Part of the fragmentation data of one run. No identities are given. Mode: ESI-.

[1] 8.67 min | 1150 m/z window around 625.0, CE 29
ProductMz    Intensity
76.97        16
99.93        28
115.92       17
116.93       74
136.95       27
154.95       23
154.96       34
159.89       100
160.89       16
176.89       18
176.90       18
177.90       56
178.90       36
196.92       66
214.92       47
218.90       19
236.91       13
274.89       71
276.89       13

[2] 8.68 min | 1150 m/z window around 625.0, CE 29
ProductMz    Intensity
76.97        16
99.93        31
115.92       17
116.93       85
136.95       27
154.95       33
154.96       30
159.89       100
160.89       19
176.89       21
177.90       59
178.90       44
196.91       70
214.92       55
218.90       26
236.91       14
274.89       69
276.89       15

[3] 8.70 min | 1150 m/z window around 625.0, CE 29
ProductMz    Intensity
76.97        20
99.93        36
115.92       22
116.93       88
117.93       15
136.95       31
154.95       38
159.89       100
160.89       20
176.89       22
177.90       67
178.90       47
196.91       72
214.92       63
218.90       34
236.91       19
274.89       73
276.89       18

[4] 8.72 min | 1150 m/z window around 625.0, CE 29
ProductMz    Intensity
76.97        17
99.93        28
115.92       17
116.93       93
136.95       27
154.95       29
154.96       26
159.89       100
160.89       21
176.90       21
177.90       56
178.90       41
196.91       62
214.92       55
218.90       29
236.91       15
274.89       68
276.90       16
296.87       15

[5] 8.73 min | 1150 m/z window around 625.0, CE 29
ProductMz    Intensity
76.97        18
99.93        27
115.92       20
116.93       88
136.95       26
154.95       28
154.95       29
154.96       42
159.89       100
160.89       18
176.90       22
177.90       63
178.91       42
196.92       73
214.92       60
218.90       29
236.91       18
274.88       32
274.89       78
296.87       14

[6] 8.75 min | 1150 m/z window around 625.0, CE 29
ProductMz    Intensity
76.97        16
99.93        33
115.92       24
116.93       85
136.95       25
154.95       27
154.96       34
159.89       100
160.89       21
176.89       23
177.90       57
178.91       48
196.92       78
214.92       64
218.90       31
236.92       14
274.89       81
276.89       15

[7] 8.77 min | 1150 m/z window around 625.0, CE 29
ProductMz    Intensity
76.97        18
99.93        35
115.92       20
116.93       82
136.95       28
154.95       36
154.96       30
159.89       100
160.89       21
176.90       20
177.90       54
178.91       30
196.91       69
214.92       53
218.90       25
274.89       58
274.90       50

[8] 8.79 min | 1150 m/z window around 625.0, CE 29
ProductMz    Intensity
76.97        18
99.93        41
115.92       19
116.93       87
136.95       33
154.95       27
154.95       28
154.96       31
159.89       100
160.89       22
176.90       22
177.90       66
178.91       46
196.92       72
214.92       60
218.90       32
218.90       30
236.91       17
274.89       88
276.89       15

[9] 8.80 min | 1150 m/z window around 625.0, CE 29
ProductMz    Intensity
76.97        17
99.93        30
115.92       17
115.92       18
116.93       71
136.95       25
154.95       31
154.96       24
159.89       100
160.89       18
176.89       19
177.90       48
178.90       32
196.91       66
214.92       44
214.93       52
218.90       26
236.91       13
274.89       65

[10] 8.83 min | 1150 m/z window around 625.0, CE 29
ProductMz    Intensity
76.97        15
99.93        28
115.92       19
116.93       83
136.95       30
154.95       32
154.96       31
159.89       100
160.89       19
176.89       20
177.90       50
178.90       41
196.91       66
214.92       49
218.90       26
236.91       12
274.89       69
296.88       13

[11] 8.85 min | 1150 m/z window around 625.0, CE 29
ProductMz    Intensity
76.97        16
99.93        37
115.92       24
116.93       88
136.95       32
154.95       35
154.95       32
154.96       36
159.89       100
160.89       23
176.89       23
177.90       67
178.90       37
196.91       67
214.92       45
214.93       59
218.90       29
274.89       67
274.90       70
276.88       13

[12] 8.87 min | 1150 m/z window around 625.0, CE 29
ProductMz    Intensity
76.97        18
99.93        28
115.92       17
116.93       76
136.95       28
154.95       29
154.96       28
159.89       100
160.89       17
160.90       13
176.90       21
177.90       53
178.91       36
196.91       72
214.92       55
218.90       23
236.91       16
274.89       65
276.89       14

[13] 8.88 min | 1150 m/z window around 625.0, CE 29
ProductMz    Intensity
76.97        15
99.93        39
115.92       20
116.93       76
136.95       28
154.95       29
154.96       38
159.89       100
160.89       21
176.90       23
177.90       53
178.90       44
196.91       66
214.92       53
218.90       33
274.89       86
276.89       17

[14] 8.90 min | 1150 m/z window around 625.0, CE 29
ProductMz    Intensity
76.97        14
99.93        32
115.92       17
116.93       75
117.93       14
136.95       28
154.95       27
154.96       36
159.89       100
160.89       22
176.90       22
177.90       55
178.90       40
196.91       69
214.92       56
218.90       28
236.91       15
274.89       79
275.89       15

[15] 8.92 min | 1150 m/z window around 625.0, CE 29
ProductMz    Intensity
76.97        15
99.93        31
115.92       18
116.93       76
136.95       25
154.94       25
154.95       33
154.96       35
159.89       100
160.89       19
176.89       20
177.90       53
178.90       39
196.91       69
214.92       56
218.90       25
236.90       14
274.89       67
276.89       14

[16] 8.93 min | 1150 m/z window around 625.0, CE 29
ProductMz    Intensity
76.97        18
99.93        26
115.92       20
116.93       78
136.95       30
154.95       30
154.95       30
154.96       29
159.89       100
160.89       18
176.89       19
177.90       52
178.90       37
196.91       62
214.92       47
218.90       22
274.89       57
275.89       13
296.87       12

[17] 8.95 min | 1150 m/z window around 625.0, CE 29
ProductMz    Intensity
76.97        13
99.93        32
115.92       16
116.93       70
136.95       30
154.94       20
154.95       31
154.96       34
159.89       100
160.89       22
176.89       21
177.90       63
178.90       35
196.91       66
198.91       12
214.92       57
218.90       23
274.89       73
833.60       12

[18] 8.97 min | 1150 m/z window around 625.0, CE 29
ProductMz    Intensity
76.97        15
99.93        37
115.92       19
116.93       93
136.95       26
154.94       24
154.95       27
154.96       34
159.89       100
160.89       28
176.89       23
177.90       49
178.91       42
188.94       14
196.91       71
214.92       58
218.90       27
236.91       15
274.89       79
276.89       13
888.53       13

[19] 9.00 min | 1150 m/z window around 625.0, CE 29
ProductMz    Intensity
76.97        22
99.93        26
115.92       17
116.93       76
136.95       30
154.95       28
154.96       29
159.89       100
160.89       22
176.89       22
177.90       63
178.91       45
196.91       65
214.92       54
218.90       31
236.91       16
274.89       71
274.90       69
276.89       18

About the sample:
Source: Mus musculus
MS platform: Waters Xevo-G2-XS
Preparation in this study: Sorted 5x10^5 macrophages extracted with methanol, dried, reconstituted in water; UPLC BEH C18, ammonium hydroxide water/acetonitrile gradient; Xevo G2-XS QTof, negative mode; Progenesis QI.
Study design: Metabolomics comparison of resident thymic macrophages with peritoneal cavity macrophages from mice. The study asks which metabolic pathways, notably the pentose phosphate pathway, characterise thymic macrophages. Three biological replicates per cell type were measured in triplicate injections.
Method: reversed phase C18, negative mode, Xevo G2-XS
Material: macrophages
Sample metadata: biological repeat: 1; chromatography: Reversed phase; Acquity BEH C8 (100 x 2.1mm, 1.7um)
Dataset: Multiomics Analyses Reveal the Central Role of Pentose Phosphate Pathway in Resident Thymic Macrophages to Cope with Efferocytosis-Associated Stress
Accession: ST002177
